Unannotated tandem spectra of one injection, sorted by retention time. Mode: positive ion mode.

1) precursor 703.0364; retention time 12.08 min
#m/e	Height [%]
158.9641	31
226.9515	49
227.9610	16
294.9418	13
362.9290	28
430.9122	56
431.9141	14
439.1995	36
495.2670	100
498.9000	19
551.3261	31
566.8819	19
607.3954	12
663.4534	55
672.4445	11
699.4811	12
700.4788	13
701.4033	31

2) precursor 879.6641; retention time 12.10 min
#m/e	Height [%]
54.0368	7
213.1871	9
215.1741	19
217.1571	41
218.1659	11
227.0059	17
363.0192	10
492.3251	8
494.6854	8
555.3582	9
583.3986	14
811.6571	85
812.6683	52
813.6583	26
875.7270	11
876.7452	12
877.7578	7
879.6614	100

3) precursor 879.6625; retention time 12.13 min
#m/e	Height [%]
217.2087	21
227.0564	11
271.1152	8
364.4303	8
405.4636	9
431.1192	8
493.4590	9
503.4741	7
505.4939	10
555.4871	19
583.5326	22
590.1469	8
675.7613	10
811.8483	100
812.8536	27
813.8560	17
875.9538	8
876.9497	10

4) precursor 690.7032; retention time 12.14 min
#m/e	Height [%]
143.0115	8
251.2870	6
337.0920	6
338.4199	6
338.8155	6
353.0641	6
422.5167	7
452.7929	7
457.1872	7
476.5003	6
489.5770	9
513.1730	6
584.0268	6
622.7116	13
686.7664	41
687.7698	100
687.9090	7
688.7776	44

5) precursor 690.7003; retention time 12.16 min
#m/e	Height [%]
95.1315	10
227.0609	16
231.0935	9
235.0347	9
308.2671	10
388.4052	9
396.3695	11
435.4909	9
489.1071	10
489.5893	11
495.5020	14
553.6432	12
583.5370	9
613.8123	9
675.3713	11
686.7592	51
687.7759	100
688.7781	30

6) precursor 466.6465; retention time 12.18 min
#m/e	Height [%]
187.0359	51
208.2244	65
215.2244	59
219.2110	53
220.2053	73
227.0571	59
246.2519	58
275.7799	69
282.3434	55
401.1717	50
431.1191	47
450.6744	42
463.4919	47
463.5284	46
464.4094	51
464.5209	55
464.7397	100

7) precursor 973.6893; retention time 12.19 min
#m/e	Height [%]
227.0608	52
235.2548	11
240.1865	12
295.0794	16
309.2803	24
345.1883	18
363.1013	16
431.1246	13
494.8038	100
495.8112	44
522.8601	16
703.2012	29
837.8793	78
838.8860	35
839.2385	38
839.8977	14
841.0485	14
971.1734	13

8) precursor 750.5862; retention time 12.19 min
#m/e	Height [%]
431.1066	9
494.8044	20
497.5514	17
498.5609	14
548.9940	10
611.7242	14
613.6802	9
685.7684	12
686.7661	10
693.6769	11
709.7210	100
710.1189	10
710.7227	54
711.7207	36
712.7219	15
746.8113	9
747.9377	21
748.9315	25

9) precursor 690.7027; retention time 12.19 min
#m/e	Height [%]
147.1909	13
159.0404	18
227.0631	14
251.2828	25
252.2903	13
252.9942	13
311.3822	16
337.0894	13
421.0888	17
431.1205	15
454.7150	13
490.3746	13
490.5885	23
623.7128	23
686.7645	23
687.7709	100
688.7805	27
689.1340	14

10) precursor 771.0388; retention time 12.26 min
#m/e	Height [%]
108.1361	10
109.1361	10
159.0375	41
227.0607	100
251.2950	11
319.3813	13
363.1035	20
431.1201	40
487.2414	10
499.1388	51
518.5861	10
522.8538	14
549.7397	15
567.1619	38
635.1763	15
635.7401	15
703.1974	11
767.8712	14

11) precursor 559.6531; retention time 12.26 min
#m/e	Height [%]
61.0221	36
227.0638	33
291.0417	38
295.0809	33
443.4111	29
494.1106	37
540.8999	44
545.6180	38
546.6972	32
546.7670	32
556.6175	35
556.6879	33
557.1953	29
557.3879	39
557.6558	50
557.7064	71
558.0460	30
559.6528	100

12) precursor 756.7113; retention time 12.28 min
#m/e	Height [%]
180.1239	11
181.1458	11
217.0237	12
227.0601	27
252.9970	12
335.4027	11
406.3867	11
495.4958	12
497.5420	17
657.5518	12
689.9133	17
695.5383	12
711.7262	20
712.7213	38
713.7247	15
714.7363	12
753.9122	100
754.9136	74

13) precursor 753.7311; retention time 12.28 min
#m/e	Height [%]
108.0180	14
147.1883	24
227.0583	20
229.0648	13
431.1075	12
497.5454	39
498.5466	20
561.3887	18
577.6956	12
650.4052	13
675.7493	16
685.7682	34
709.7219	100
710.7214	65
711.7224	99
712.7193	43
751.8413	16
751.9119	15

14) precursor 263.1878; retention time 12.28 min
#m/e	Height [%]
181.0386	12
183.9183	15
205.2250	16
208.9831	17
219.2461	12
242.9829	16
247.2991	15
252.9904	11
261.2571	100

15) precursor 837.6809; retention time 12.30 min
#m/e	Height [%]
159.0425	25
227.0589	100
275.3168	10
287.2639	10
295.0804	10
299.3414	18
369.0505	14
431.1177	21
499.1430	12
567.1603	31
581.5154	61
582.5192	11
583.5338	68
584.5322	22
585.5336	10
635.1994	11
703.1962	16
835.0567	11

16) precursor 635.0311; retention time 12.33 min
#m/e	Height [%]
159.0398	34
169.0346	10
227.0601	100
295.0741	10
344.8323	6
363.1009	96
363.1627	12
364.1121	6
430.2271	6
430.9706	7
431.1198	94
432.1267	12
494.8130	6
499.1391	19
631.7329	8
631.7911	9
632.2183	7
632.7918	7

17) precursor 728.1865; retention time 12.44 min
#m/e	Height [%]
122.1287	5
227.0086	6
242.9826	4
320.0128	4
320.9284	4
363.0117	8
479.2151	4
556.9911	4
563.7091	4
642.5286	4
659.6959	4
685.6039	100
685.7337	5
686.6046	38
687.6068	9
688.6055	5
703.6046	7
728.1959	7

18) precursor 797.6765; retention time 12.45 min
#m/e	Height [%]
136.1113	26
158.9531	16
222.1587	18
226.9494	100
243.9482	20
362.9299	44
430.9091	32
432.2521	18
527.9487	17
530.8530	20
634.8680	18
666.4307	21
686.4329	19
793.5804	24
794.2283	19
795.4794	21
795.5679	22
795.6553	24

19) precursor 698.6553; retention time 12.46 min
#m/e	Height [%]
156.9206	9
158.9649	40
216.1317	9
226.9504	100
227.9543	11
288.9294	10
362.9240	23
430.9155	74
456.8619	11
467.3679	10
474.3198	10
498.8965	12
566.8953	24
592.3946	11
624.8469	9
652.4642	9
696.4848	13
696.5979	13

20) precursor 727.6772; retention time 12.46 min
#m/e	Height [%]
116.0520	3
158.9610	3
226.9538	5
227.2026	3
320.8615	5
420.8986	3
466.5294	5
607.1805	3
656.5573	3
662.4598	3
685.4353	100
686.4408	52
687.1421	3
687.4406	15
688.4535	5
706.4724	3
725.5199	4

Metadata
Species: Cyanobacteria
Acquired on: maXis
Preparation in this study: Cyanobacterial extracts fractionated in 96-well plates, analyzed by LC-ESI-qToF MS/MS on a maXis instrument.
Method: LC-ESI-qToF MS/MS, maXis
Data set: Cyanobacteria
